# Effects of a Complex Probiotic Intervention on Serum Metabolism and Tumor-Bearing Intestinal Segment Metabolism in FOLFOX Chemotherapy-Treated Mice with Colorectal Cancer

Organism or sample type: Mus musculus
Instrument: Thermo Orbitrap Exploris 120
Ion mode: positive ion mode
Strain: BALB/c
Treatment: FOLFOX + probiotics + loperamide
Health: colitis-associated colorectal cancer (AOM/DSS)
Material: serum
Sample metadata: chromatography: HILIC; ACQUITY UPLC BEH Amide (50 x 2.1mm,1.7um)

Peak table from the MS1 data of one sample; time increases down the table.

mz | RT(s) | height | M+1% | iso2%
313.900 | 181 | 2.0e5 | - | -
249.964 | 181 | 1.9e5 | - | -
296.927 | 181 | 1.7e5 | - | -
312.902 | 181 | 1.6e5 | - | -
257.900 | 181 | 1.3e5 | - | -
739.126 | 181 | 2.2e6 | - | -
643.148 | 181 | 1.2e6 | - | -
412.764 | 181 | 1.2e6 | - | -
392.906 | 181 | 1.1e6 | 13 | -
389.952 | 181 | 1.0e6 | - | -
294.929 | 181 | 1.0e6 | - | -
291.975 | 181 | 7.9e5 | - | -
278.952 | 181 | 6.1e5 | 18 | 29
376.929 | 181 | 6.1e5 | 22 | 39
487.930 | 181 | 5.3e5 | - | -
691.046 | 181 | 4.5e5 | - | -
585.907 | 181 | 4.2e5 | - | -
683.882 | 181 | 3.6e5 | - | -
520.036 | 181 | 3.5e5 | - | -
429.887 | 181 | 3.2e5 | - | -
347.941 | 181 | 3.1e5 | - | -
112.896 | 181 | 3.1e5 | - | -
274.910 | 181 | 3.0e5 | - | -
356.855 | 181 | 3.0e5 | - | -
527.865 | 181 | 2.5e5 | - | -
422.059 | 181 | 2.3e5 | - | -
474.906 | 181 | 2.3e5 | - | -
293.973 | 181 | 1.7e5 | - | -
314.845 | 181 | 1.5e5 | - | -
411.877 | 181 | 1.5e5 | - | -
179.982 | 181 | 1.4e5 | - | -
456.830 | 181 | 1.4e5 | - | -
431.771 | 181 | 1.2e5 | - | -
410.879 | 181 | 1.2e5 | - | -
591.387 | 181 | 1.1e5 | - | -
98.926 | 181 | 9.1e4 | - | -
764.737 | 182 | 2.7e6 | - | -
724.802 | 182 | 2.6e6 | 19 | -
731.964 | 182 | 2.3e6 | - | -
96.928 | 182 | 2.3e6 | - | -
486.838 | 182 | 2.2e6 | 10 | 46
428.796 | 182 | 1.7e6 | - | -
330.819 | 182 | 1.6e6 | - | -
584.815 | 182 | 1.5e6 | - | -
316.920 | 182 | 1.5e6 | 6 | 19
628.801 | 182 | 1.4e6 | 22 | -
192.907 | 182 | 1.4e6 | - | -
862.715 | 182 | 1.4e6 | 28 | 79
336.890 | 182 | 1.2e6 | - | -
608.718 | 182 | 1.1e6 | - | -
218.943 | 182 | 1.1e6 | - | -
532.846 | 182 | 9.0e5 | - | -
962.679 | 182 | 9.0e5 | - | -
414.897 | 182 | 8.7e5 | - | -
733.965 | 182 | 8.7e5 | - | -
472.785 | 182 | 8.4e5 | - | -
586.812 | 182 | 7.9e5 | - | -
512.874 | 182 | 7.7e5 | - | -
804.673 | 182 | 7.6e5 | - | -
668.737 | 182 | 7.5e5 | 41 | -
238.913 | 182 | 7.4e5 | - | -
630.783 | 182 | 7.2e5 | - | -
624.750 | 182 | 7.2e5 | - | -
526.773 | 182 | 7.0e5 | - | -
806.653 | 182 | 7.0e5 | 44 | -
166.951 | 182 | 6.5e5 | - | -
706.695 | 182 | 6.4e5 | - | -
510.741 | 182 | 6.0e5 | - | -
964.663 | 182 | 5.9e5 | - | -
866.693 | 182 | 5.8e5 | - | -
139.915 | 182 | 5.6e5 | - | -
530.825 | 182 | 5.6e5 | 44 | 42
570.760 | 182 | 5.4e5 | - | -
630.808 | 182 | 4.9e5 | - | -
610.851 | 182 | 4.7e5 | - | -
610.720 | 182 | 4.7e5 | - | -
490.883 | 182 | 4.5e5 | - | -
474.803 | 182 | 4.5e5 | - | -
140.936 | 182 | 4.4e5 | - | -
434.867 | 182 | 3.7e5 | - | -
194.905 | 182 | 3.6e5 | - | -
650.787 | 182 | 3.6e5 | - | -
552.809 | 182 | 3.6e5 | - | -
454.832 | 182 | 3.5e5 | - | -
237.892 | 182 | 3.4e5 | - | -
904.636 | 182 | 3.3e5 | - | -
966.644 | 182 | 3.3e5 | - | -
318.878 | 182 | 3.3e5 | - | -
474.784 | 182 | 3.2e5 | - | -
1064.620 | 182 | 3.2e5 | - | -
388.860 | 182 | 2.9e5 | - | -
632.787 | 182 | 2.9e5 | - | -
512.741 | 182 | 2.9e5 | - | -
391.950 | 182 | 2.8e5 | - | -
514.872 | 182 | 2.8e5 | - | -
540.007 | 182 | 2.8e5 | - | -
906.618 | 182 | 2.6e5 | - | -
618.013 | 182 | 2.6e5 | - | -
823.784 | 182 | 2.6e5 | - | -
376.825 | 182 | 2.5e5 | - | -
416.895 | 182 | 2.4e5 | - | -
588.861 | 182 | 2.4e5 | - | -
532.803 | 182 | 2.3e5 | - | -
810.626 | 182 | 2.3e5 | - | -
374.809 | 182 | 2.2e5 | - | -
362.905 | 182 | 2.0e5 | - | -
748.766 | 182 | 1.9e5 | - | -
566.708 | 182 | 1.9e5 | - | -
490.834 | 182 | 1.9e5 | - | -
612.815 | 182 | 1.8e5 | - | -
442.030 | 182 | 1.8e5 | - | -
182.058 | 182 | 1.8e5 | - | -
276.850 | 182 | 1.7e5 | - | -
728.765 | 182 | 1.7e5 | - | -
220.941 | 182 | 1.7e5 | - | -
334.872 | 182 | 1.6e5 | - | -
433.846 | 182 | 1.6e5 | - | -
492.881 | 182 | 1.6e5 | - | -
335.868 | 182 | 1.5e5 | - | -
294.880 | 182 | 1.4e5 | - | -
590.859 | 182 | 1.4e5 | - | -
122.924 | 182 | 1.3e5 | - | -
614.811 | 182 | 1.3e5 | - | -
660.686 | 182 | 1.3e5 | - | -
358.854 | 182 | 1.2e5 | - | -
141.913 | 182 | 1.1e5 | - | -
387.936 | 183 | 2.5e6 | - | -
395.098 | 183 | 1.6e6 | - | -
205.998 | 183 | 1.6e6 | - | -
130.086 | 183 | 1.3e6 | - | -
84.911 | 183 | 1.2e6 | - | -
289.959 | 183 | 1.2e6 | - | -
583.891 | 183 | 1.1e6 | - | -
485.913 | 183 | 1.0e6 | - | -
180.872 | 183 | 9.5e5 | - | -
493.075 | 183 | 7.7e5 | - | -
389.934 | 183 | 6.9e5 | - | -
401.952 | 183 | 6.5e5 | - | -
591.052 | 183 | 6.3e5 | - | -
427.871 | 183 | 5.1e5 | - | -
345.926 | 183 | 4.5e5 | - | -
274.852 | 183 | 4.5e5 | - | -
303.975 | 183 | 3.8e5 | - | -
525.849 | 183 | 3.7e5 | - | -
572.762 | 183 | 3.3e5 | - | -
670.719 | 183 | 3.0e5 | - | -
288.027 | 183 | 2.8e5 | - | -
300.121 | 183 | 2.8e5 | - | -
632.761 | 183 | 2.6e5 | - | -
291.958 | 183 | 2.4e5 | - | -
473.782 | 183 | 2.3e5 | - | -
207.996 | 183 | 2.3e5 | - | -
429.869 | 183 | 1.9e5 | - | -
195.881 | 183 | 1.5e5 | - | -
468.731 | 183 | 1.5e5 | - | -
208.014 | 183 | 1.4e5 | - | -
225.970 | 183 | 1.4e5 | - | -
572.883 | 183 | 1.2e5 | - | -
77.927 | 183 | 1.2e5 | - | -
586.784 | 183 | 1.0e5 | - | -
168.949 | 183 | 9.6e4 | - | -
178.863 | 183 | 8.6e4 | - | -
375.804 | 183 | 8.6e4 | - | -
86.909 | 183 | 5.6e5 | - | -
414.762 | 183 | 4.6e5 | - | -
394.904 | 183 | 2.7e5 | - | -
247.949 | 183 | 2.1e5 | - | -
474.765 | 183 | 2.0e5 | - | -
385.861 | 183 | 1.6e5 | - | -
512.719 | 183 | 1.3e5 | - | -
416.761 | 183 | 1.2e5 | - | -
634.741 | 183 | 1.2e5 | - | -
796.525 | 183 | 8.6e4 | - | -
314.787 | 184 | 1.7e6 | - | -
370.754 | 184 | 7.5e5 | - | -
232.842 | 184 | 7.4e5 | - | -
316.785 | 184 | 7.1e5 | - | -
156.042 | 184 | 4.3e5 | - | -
372.752 | 184 | 3.0e5 | - | -
360.995 | 184 | 2.7e5 | - | -
414.744 | 184 | 2.5e5 | - | -
234.840 | 184 | 2.0e5 | - | -
396.790 | 184 | 1.4e5 | - | -
476.744 | 184 | 1.2e5 | - | -
416.742 | 184 | 1.2e5 | - | -
376.788 | 184 | 1.2e5 | - | -
176.008 | 184 | 1.1e5 | - | -
454.698 | 184 | 1.1e5 | - | -
432.841 | 184 | 9.7e4 | - | -
318.783 | 184 | 9.2e4 | - | -
160.901 | 185 | 9.2e5 | - | -
323.039 | 185 | 5.1e5 | - | -
514.699 | 185 | 2.2e5 | - | -
452.700 | 185 | 2.1e5 | - | -
576.698 | 185 | 1.8e5 | 30 | -
415.739 | 185 | 1.6e5 | - | -
201.984 | 185 | 1.3e5 | - | -
638.699 | 185 | 1.3e5 | - | -
300.811 | 185 | 9.9e4 | - | -
276.832 | 185 | 9.9e4 | - | -
333.793 | 185 | 9.7e4 | - | -
184.133 | 185 | 9.6e4 | - | -
277.105 | 185 | 9.4e4 | - | -
334.864 | 185 | 7.7e4 | - | -
277.827 | 185 | 5.5e4 | - | -
102.091 | 186 | 1.2e6 | - | -
298.814 | 186 | 3.0e5 | - | -
216.868 | 186 | 1.4e5 | - | -
354.780 | 186 | 1.4e5 | - | -
162.900 | 186 | 1.4e5 | - | -
105.110 | 186 | 1.1e5 | - | -
144.138 | 186 | 6.8e4 | - | -
417.737 | 186 | 6.7e4 | - | -
436.726 | 186 | 6.0e4 | - | -
356.778 | 186 | 5.3e4 | - | -
453.210 | 186 | 5.2e4 | - | -
174.124 | 186 | 1.7e6 | 8 | -
141.066 | 186 | 1.4e6 | 7 | -
174.113 | 186 | 1.2e6 | - | -
70.065 | 186 | 7.3e5 | - | -
227.043 | 186 | 6.8e5 | - | -
229.155 | 186 | 4.3e5 | - | -
189.087 | 186 | 4.2e5 | - | -
241.155 | 186 | 3.6e5 | 12 | -
373.133 | 186 | 2.8e5 | - | -
98.071 | 186 | 2.1e5 | - | -
293.113 | 186 | 1.8e5 | - | -
78.956 | 186 | 1.3e5 | - | -
123.055 | 186 | 1.2e5 | - | -
130.050 | 186 | 1.1e5 | - | -
193.962 | 186 | 8.7e4 | - | -
266.054 | 186 | 6.1e4 | - | -
231.918 | 186 | 5.6e4 | - | -
399.765 | 186 | 5.1e4 | - | -
73.084 | 186 | 5.0e4 | - | -
380.256 | 187 | 1.5e5 | 22 | -
111.092 | 187 | 1.2e5 | - | -
310.176 | 187 | 1.0e5 | - | -
119.118 | 187 | 9.2e4 | - | -
166.051 | 187 | 5.9e4 | - | -
139.098 | 188 | 1.1e5 | - | -
382.272 | 188 | 1.0e5 | - | -
200.997 | 188 | 9.6e4 | - | -
168.077 | 188 | 9.6e4 | - | -
84.044 | 188 | 9.5e4 | - | -
213.123 | 188 | 7.9e4 | - | -
257.124 | 188 | 6.8e4 | - | -
158.973 | 188 | 6.6e4 | - | -
158.154 | 188 | 6.3e4 | - | -
139.123 | 188 | 5.4e4 | - | -
111.055 | 189 | 1.2e6 | 6 | -
83.060 | 189 | 6.8e5 | - | -
97.076 | 189 | 2.9e5 | - | -
188.128 | 189 | 2.2e5 | - | -
89.071 | 189 | 1.9e5 | - | -
202.119 | 189 | 1.6e5 | - | -
228.160 | 189 | 1.5e5 | - | -
124.024 | 189 | 1.3e5 | - | -
197.140 | 189 | 1.3e5 | - | -
110.071 | 189 | 1.3e5 | - | -
199.999 | 189 | 1.2e5 | - | -
188.176 | 189 | 1.2e5 | - | -
125.071 | 189 | 1.1e5 | - | -
180.102 | 189 | 9.6e4 | - | -
89.035 | 189 | 9.1e4 | - | -
167.048 | 189 | 8.7e4 | - | -
116.986 | 189 | 8.2e4 | - | -
169.061 | 189 | 7.8e4 | - | -
145.108 | 189 | 7.8e4 | - | -
95.060 | 189 | 7.5e4 | - | -
445.184 | 189 | 7.4e4 | - | -
158.165 | 189 | 6.0e4 | - | -
131.101 | 189 | 5.8e4 | - | -
100.039 | 189 | 5.6e4 | - | -
152.022 | 189 | 5.4e4 | - | -
141.005 | 189 | 5.2e4 | - | -
162.113 | 189 | 1.4e6 | - | -
74.096 | 189 | 8.5e5 | 5 | -
127.098 | 189 | 4.6e5 | 6 | 19
101.071 | 189 | 4.2e5 | - | -
274.274 | 189 | 3.7e5 | - | -
131.118 | 189 | 3.4e5 | - | -
114.091 | 189 | 2.1e5 | - | -
99.092 | 189 | 1.7e5 | - | -
108.056 | 189 | 1.3e5 | - | -
147.113 | 189 | 1.0e5 | - | -
227.139 | 189 | 9.5e4 | - | -
199.180 | 189 | 8.4e4 | - | -
97.040 | 189 | 7.2e4 | - | -
128.082 | 189 | 6.5e4 | - | -
228.098 | 189 | 6.4e4 | - | -
157.975 | 189 | 5.7e4 | - | -
169.170 | 189 | 5.7e4 | - | -
185.092 | 189 | 5.6e4 | - | -
113.107 | 189 | 5.4e4 | - | -
90.055 | 190 | 2.3e6 | - | -
171.017 | 190 | 9.5e5 | - | -
245.150 | 190 | 3.7e5 | - | -
147.048 | 190 | 2.4e5 | - | -
164.074 | 190 | 2.4e5 | - | -
232.129 | 190 | 1.7e5 | - | -
446.136 | 190 | 1.6e5 | - | -
85.029 | 190 | 1.2e5 | - | -
189.160 | 190 | 1.2e5 | - | -
203.150 | 190 | 9.0e4 | - | -
87.055 | 190 | 8.8e4 | - | -
72.044 | 190 | 8.2e4 | - | -
570.458 | 190 | 7.6e4 | - | -
215.139 | 190 | 6.6e4 | - | -
496.340 | 190 | 6.6e4 | - | -
758.569 | 190 | 6.6e4 | 40 | -
338.342 | 190 | 6.5e4 | - | -
235.913 | 190 | 6.5e4 | - | -
202.180 | 190 | 6.5e4 | - | -
388.254 | 190 | 6.3e4 | - | -
584.473 | 190 | 6.2e4 | - | -
175.071 | 190 | 5.7e4 | - | -
192.102 | 190 | 5.5e4 | - | -
172.133 | 190 | 5.4e4 | - | -
758.222 | 190 | 5.1e4 | 70 | -
760.583 | 190 | 5.1e4 | - | -
344.228 | 190 | 5.1e4 | - | -
786.601 | 190 | 5.0e4 | 71 | -
294.037 | 191 | 6.3e5 | - | -
155.043 | 191 | 6.2e5 | - | -
375.099 | 191 | 3.6e5 | 16 | -
176.128 | 191 | 1.8e5 | - | -
402.098 | 191 | 1.6e5 | - | -
281.090 | 191 | 1.4e5 | - | -
201.087 | 191 | 1.4e5 | - | -
173.071 | 191 | 1.3e5 | - | -
225.207 | 191 | 1.0e5 | - | -
179.118 | 191 | 1.0e5 | - | -
308.197 | 191 | 9.2e4 | - | -
304.061 | 191 | 9.1e4 | - | -
216.134 | 191 | 8.7e4 | - | -
279.093 | 191 | 7.6e4 | - | -
233.915 | 191 | 6.9e4 | - | -
290.269 | 191 | 6.8e4 | - | -
506.278 | 191 | 6.7e4 | - | -
540.447 | 191 | 6.6e4 | - | -
614.484 | 191 | 6.6e4 | - | -
100.112 | 191 | 6.3e4 | - | -
432.280 | 191 | 6.1e4 | - | -
76.076 | 192 | 2.4e6 | - | -
256.082 | 192 | 2.3e6 | 13 | -
204.134 | 192 | 1.7e6 | 8 | -
104.071 | 192 | 1.6e6 | 5 | -
85.132 | 192 | 1.0e6 | - | -
124.039 | 192 | 6.9e5 | - | -
175.119 | 192 | 5.5e5 | 7 | -
86.060 | 192 | 2.8e5 | - | -
112.087 | 192 | 2.6e5 | - | -
146.980 | 192 | 2.0e5 | - | -
147.076 | 192 | 1.9e5 | - | -
114.055 | 192 | 1.7e5 | - | -
75.055 | 192 | 1.7e5 | - | -
246.134 | 192 | 1.5e5 | - | -
144.066 | 192 | 1.4e5 | - | -
153.088 | 192 | 1.3e5 | - | -
213.087 | 192 | 1.2e5 | - | -
126.055 | 192 | 1.2e5 | - | -
142.086 | 192 | 1.1e5 | - | -
140.118 | 192 | 1.1e5 | - | -
185.032 | 192 | 1.1e5 | - | -
139.061 | 192 | 1.0e5 | - | -
130.159 | 192 | 9.9e4 | - | -
100.076 | 192 | 9.8e4 | - | -
106.086 | 192 | 9.7e4 | - | -
152.071 | 192 | 9.5e4 | - | -
171.076 | 192 | 8.7e4 | - | -
129.066 | 192 | 8.3e4 | - | -
81.045 | 192 | 7.9e4 | - | -
99.055 | 192 | 7.5e4 | - | -
148.097 | 192 | 7.2e4 | - | -
125.107 | 192 | 6.7e4 | - | -
136.062 | 192 | 6.7e4 | - | -
269.053 | 192 | 6.6e4 | - | -
157.097 | 192 | 6.4e4 | - | -
275.277 | 192 | 6.3e4 | - | -
156.077 | 192 | 6.3e4 | - | -
236.103 | 192 | 6.3e4 | - | -
217.118 | 192 | 6.3e4 | - | -
102.055 | 192 | 5.9e4 | - | -
195.123 | 192 | 5.9e4 | - | -
231.098 | 192 | 5.8e4 | - | -
137.107 | 192 | 5.8e4 | - | -
337.143 | 192 | 5.3e4 | - | -
174.128 | 192 | 5.3e4 | - | -
172.097 | 192 | 5.2e4 | - | -
282.222 | 192 | 5.1e4 | - | -
192.123 | 192 | 5.0e4 | - | -
144.982 | 193 | 4.3e5 | - | -
127.050 | 193 | 3.1e5 | - | -
283.140 | 193 | 1.8e5 | - | -
160.097 | 193 | 1.3e5 | - | -
116.082 | 193 | 1.1e5 | - | -
214.144 | 193 | 1.1e5 | - | -
205.086 | 193 | 8.1e4 | - | -
122.081 | 193 | 8.0e4 | - | -
